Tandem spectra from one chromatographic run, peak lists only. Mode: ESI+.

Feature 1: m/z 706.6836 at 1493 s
184.0736 8
327.0793 17
328.0826 10
453.2207 32
454.2237 42
579.3621 25
580.3656 100

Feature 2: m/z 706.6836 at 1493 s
453.1965 5
454.2587 11
579.4498 33
580.4315 100
581.3858 5

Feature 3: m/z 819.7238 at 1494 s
183.9900 100
184.9975 29
186.0603 9
801.7961 12

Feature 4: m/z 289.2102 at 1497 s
106.0288 26
227.1591 37
229.2494 13
243.1859 32
247.0263 32
254.2194 14
270.2310 16
271.2978 100
272.1825 17
282.0446 28

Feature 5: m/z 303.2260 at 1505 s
126.1142 14
135.0024 18
225.1751 27
243.1600 30
245.2092 13
257.1625 61
267.2570 25
275.2717 46
285.1631 100
286.2650 79

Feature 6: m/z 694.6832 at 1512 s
189.1873 10
503.4775 13
531.8470 15
535.9287 11
544.4312 16
636.7686 46
675.6785 12
676.6965 100
677.6385 49
694.6893 47

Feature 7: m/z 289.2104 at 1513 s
131.1162 20
171.0964 11
187.1570 10
191.2292 14
203.0219 15
233.1935 13
243.2337 20
257.1199 8
271.1728 100
271.9394 18

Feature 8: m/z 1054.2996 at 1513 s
149.0455 48
221.0853 56
225.0439 51
239.0957 48
281.0523 35
285.0110 29
299.0630 89
355.0714 100
359.0300 62
415.0378 27

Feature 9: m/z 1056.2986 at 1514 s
149.0455 84
221.0854 68
225.0440 79
239.0959 65
281.0522 46
285.0107 41
299.0627 100
355.0713 90
357.0694 46
359.0299 69

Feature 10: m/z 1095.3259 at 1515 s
703.6890 32
787.7794 36
843.8322 100
957.8606 81
958.5128 52
959.7673 44
996.7964 51
1038.1681 37
1051.8486 39
1076.0254 75

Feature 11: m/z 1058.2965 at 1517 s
280.9574 45
281.9954 34
282.9917 37
355.0934 70
356.0516 72
356.9608 100
358.0654 34
429.9662 30
431.0269 44
505.1165 35

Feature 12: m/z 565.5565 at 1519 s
141.0992 29
155.1056 24
169.1071 31
183.0773 28
197.1133 24
239.1597 23
253.2188 44
291.2756 61
297.2440 51
309.1887 100

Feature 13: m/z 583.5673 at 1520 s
264.2604 8
313.2774 51
492.4662 11
508.1522 13
513.3726 8
527.5167 20
537.3146 12
565.6270 100
566.3262 13
583.5594 77

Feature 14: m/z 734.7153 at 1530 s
184.1186 88
433.4222 21
442.9650 15
478.5138 16
594.5637 32
603.6234 19
616.3091 11
658.6695 17
716.7009 81
717.5919 100

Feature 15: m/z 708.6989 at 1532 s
172.9595 21
207.0254 20
558.9780 17
566.7539 18
582.3152 42
603.4383 23
632.5896 48
650.6220 100
690.5928 64
699.3066 22

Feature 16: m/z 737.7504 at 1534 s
440.4563 47
520.6451 35
549.5208 31
577.6270 26
650.4375 47
679.8221 41
701.5267 40
702.6676 100
719.4819 61
720.3452 27

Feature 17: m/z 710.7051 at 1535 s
312.6713 23
324.2840 17
411.1885 42
431.3392 24
562.6621 24
577.5026 48
612.5251 23
624.7955 21
674.6588 20
692.7713 100

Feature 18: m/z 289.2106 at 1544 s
105.0985 28
121.0969 12
139.0232 14
187.1219 19
229.2481 19
246.1103 13
247.0591 39
256.2563 19
271.2604 100
272.2667 67

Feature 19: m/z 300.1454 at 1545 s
134.1346 20
156.1274 16
188.1063 25
197.2547 13
223.2735 17
258.1257 10
265.2363 15
272.1939 9
282.2751 94
283.3019 100

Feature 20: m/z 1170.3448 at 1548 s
437.5311 30
537.5672 35
561.2075 37
675.5417 27
724.9814 38
856.4088 33
915.7331 75
1056.5983 32
1152.7975 64
1153.9250 100

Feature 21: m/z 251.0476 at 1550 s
95.0420 16
120.1323 33
123.0414 15
132.1335 61
133.1616 43
147.0723 12
175.0483 21
177.1545 14
209.0802 31
233.1790 100

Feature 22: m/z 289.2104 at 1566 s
119.0182 10
170.0189 10
179.1116 10
227.2542 14
229.0485 34
230.2815 18
231.0786 17
247.1083 29
271.2247 100
272.1922 19

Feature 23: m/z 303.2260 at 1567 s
102.1394 38
131.0352 17
207.2074 16
225.1372 54
245.1689 25
247.2664 21
258.1292 21
285.2478 100
285.8839 16
293.1098 22

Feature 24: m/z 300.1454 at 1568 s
123.0776 9
241.1267 15
242.1732 10
254.2130 18
256.1916 8
258.2884 10
264.3072 10
281.2906 31
282.2502 99
283.2220 100

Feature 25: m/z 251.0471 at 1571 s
107.0151 11
123.1445 12
132.1141 65
133.1387 100
134.1288 60
148.0827 7
183.1246 10
195.0520 22
215.2672 18
233.2062 63

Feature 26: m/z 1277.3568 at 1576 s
280.9462 52
282.0250 23
340.8916 31
354.9660 100
355.9990 25
357.0622 28
428.9771 79
430.1052 45
502.9661 49
505.0381 33

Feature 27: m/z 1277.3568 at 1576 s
280.9739 45
324.9835 16
341.0031 41
342.0548 16
355.0202 100
356.0865 35
429.0683 89
430.0682 52
503.0911 52
504.0758 27

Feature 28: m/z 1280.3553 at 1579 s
281.0216 53
283.1060 21
341.0348 20
355.0384 100
357.1781 62
429.0093 81
430.1201 24
431.1038 26
503.1167 41
505.2026 31

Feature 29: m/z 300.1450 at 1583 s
160.1432 6
180.0704 5
210.1000 5
214.1667 7
222.1571 20
240.2563 23
243.8615 13
254.2404 16
282.3374 50
283.2934 100

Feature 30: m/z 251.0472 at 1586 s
118.0943 12
132.1568 72
133.1161 100
134.1285 88
175.0930 9
191.0796 21
194.2461 10
205.1465 12
209.2447 12
233.2089 57

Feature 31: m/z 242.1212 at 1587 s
111.0460 24
182.1592 100
183.2039 69
184.1520 43
185.0530 29
189.2021 51
206.2578 24
212.2283 26
224.2843 96
225.1936 58

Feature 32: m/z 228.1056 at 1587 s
168.0394 21
169.9907 15
184.1453 8
186.2279 26
187.0059 100
192.1048 4
193.2023 23
210.1233 43
211.1902 54

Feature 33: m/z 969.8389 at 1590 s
285.2206 9
595.3599 16
596.4271 15
622.5948 13
623.6137 53
624.6300 100
685.6325 69
698.6091 12
724.5393 10
952.7963 54

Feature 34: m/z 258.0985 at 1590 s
92.8812 1
94.8676 1
106.9525 1
131.0921 1
197.8571 1
203.0893 1
240.7548 1
258.0986 100

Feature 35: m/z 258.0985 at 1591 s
166.1918 31
193.1593 20
198.0430 25
199.1013 31
212.2068 36
216.9969 42
226.1214 20
228.9812 25
240.1882 92
241.1407 100

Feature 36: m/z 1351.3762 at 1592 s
281.0232 25
324.9980 31
341.0256 43
355.0085 96
355.9744 29
357.0461 23
429.0037 100
430.0144 63
430.9761 28
502.9896 23

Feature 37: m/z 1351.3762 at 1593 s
280.9536 19
324.9462 13
341.0421 54
354.9718 89
356.0847 39
415.0318 13
429.0382 100
430.0624 57
503.1077 38
504.0416 26

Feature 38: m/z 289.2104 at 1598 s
119.0726 14
135.0717 23
175.0893 77
219.1236 22
227.1726 19
229.0284 34
230.2126 10
231.1766 11
243.2483 21
271.3008 100

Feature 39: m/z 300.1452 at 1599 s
204.2558 13
225.2482 13
240.1956 15
243.2825 17
254.2501 25
258.3022 9
265.1393 7
281.3414 6
282.3178 60
283.2784 100

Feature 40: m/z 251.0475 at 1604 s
117.1553 14
118.1556 14
119.1563 48
120.1199 15
132.0960 92
133.0607 100
151.1567 20
191.0434 29
205.1366 18
233.1313 77

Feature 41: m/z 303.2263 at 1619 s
156.1668 18
157.1564 12
187.2407 13
201.1533 60
225.1359 32
261.1232 14
265.9924 15
267.3203 28
275.0988 15
285.2092 100

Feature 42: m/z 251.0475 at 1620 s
117.1292 33
132.0950 100
134.1374 76
136.1049 8
175.1753 28
191.0066 11
209.1258 13
215.2613 23
223.2076 19
233.2811 89

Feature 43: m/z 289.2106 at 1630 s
93.0325 7
99.1022 11
148.9581 13
175.0754 12
190.1430 29
226.1845 21
229.0080 31
243.1328 17
244.1028 13
271.3152 100

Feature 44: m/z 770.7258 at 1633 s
469.4910 40
497.3902 100
509.4276 5
511.4581 5
524.5492 8
525.6484 11
551.5204 9
629.5909 13
753.0417 12
753.8099 9

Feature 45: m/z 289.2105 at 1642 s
107.0408 55
143.0616 26
166.0096 26
191.1918 46
205.0766 25
211.0634 31
229.1220 29
230.2235 50
271.1105 100
272.3083 99

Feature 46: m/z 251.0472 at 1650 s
117.1406 14
120.1457 24
123.1399 10
132.0668 100
133.0524 85
134.1218 54
191.1409 11
215.1580 18
232.2032 23
233.1335 59

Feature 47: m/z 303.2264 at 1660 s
102.1056 30
133.0702 10
159.1373 28
173.1516 12
244.2556 12
245.1535 11
260.0849 9
284.2367 21
285.2235 100
287.2258 9

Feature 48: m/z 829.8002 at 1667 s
95.0858 6
109.1015 5
225.2222 13
272.2976 8
523.4740 39
570.5492 100

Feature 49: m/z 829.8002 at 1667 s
523.7091 100
570.2723 60
571.0971 84
812.6617 9

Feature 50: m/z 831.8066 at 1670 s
523.5405 8
524.5315 26
525.5195 22
570.6232 32
571.6125 100
572.5823 100
814.8445 7

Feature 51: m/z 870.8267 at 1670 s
390.3404 100
483.3008 61
513.7019 35
523.5981 52
590.5242 37
602.4492 65
768.6057 78
817.5914 54
818.6505 84
853.8203 34

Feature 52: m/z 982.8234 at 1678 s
268.8960 5
637.6534 100
654.6355 7
672.5760 11
695.5006 4
697.5994 5
700.6999 8
965.9394 31

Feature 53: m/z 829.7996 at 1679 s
523.4619 13
524.4749 22
570.5869 49
571.5458 100
813.7238 6

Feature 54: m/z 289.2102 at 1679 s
88.1062 100
109.0403 16
157.0649 12
175.2057 10
195.0806 9
215.1691 12
218.2102 11
229.0856 19
245.2320 16
271.1802 87

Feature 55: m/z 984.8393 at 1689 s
626.7739 22
637.6926 25
639.7358 100
652.6194 10
673.6736 14
699.5524 13
701.6529 14
702.7413 38
938.8464 10
967.8038 30

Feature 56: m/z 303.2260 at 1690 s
88.1187 9
119.0807 10
125.1685 7
156.1873 17
161.0568 7
173.1374 23
231.2559 9
235.2682 6
275.3152 13
285.2360 100

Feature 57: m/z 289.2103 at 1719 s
155.1681 41
174.9900 17
177.1467 20
203.1565 19
235.2576 18
243.1247 63
253.2791 48
254.2834 18
271.2658 100
272.2857 35

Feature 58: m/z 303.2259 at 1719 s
102.1246 100
156.1598 49
178.9881 39
213.0144 34
225.2569 41
241.1213 32
257.1650 76
261.2398 56
285.1543 88
286.1760 37

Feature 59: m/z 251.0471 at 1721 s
119.1435 12
120.1321 17
132.1423 100
133.1711 52
134.0856 64
135.0208 18
175.0857 9
232.2826 16
233.2493 56
236.1539 9

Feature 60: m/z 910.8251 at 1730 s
565.5928 100
599.5775 6
605.7728 4
625.5343 20
626.5467 12
627.5455 30
628.5642 18
637.6620 17
893.2775 6
893.8819 31

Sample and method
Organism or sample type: Homo sapiens
Acquired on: LTQ Orbitrap Velos
Preparation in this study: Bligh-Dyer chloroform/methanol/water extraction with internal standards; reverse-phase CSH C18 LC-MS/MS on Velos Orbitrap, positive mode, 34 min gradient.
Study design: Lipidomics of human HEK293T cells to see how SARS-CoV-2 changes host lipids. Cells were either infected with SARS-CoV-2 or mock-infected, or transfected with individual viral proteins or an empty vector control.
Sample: material: cells; strain: HEK293T-ACE2; treatment: mock infection
Title: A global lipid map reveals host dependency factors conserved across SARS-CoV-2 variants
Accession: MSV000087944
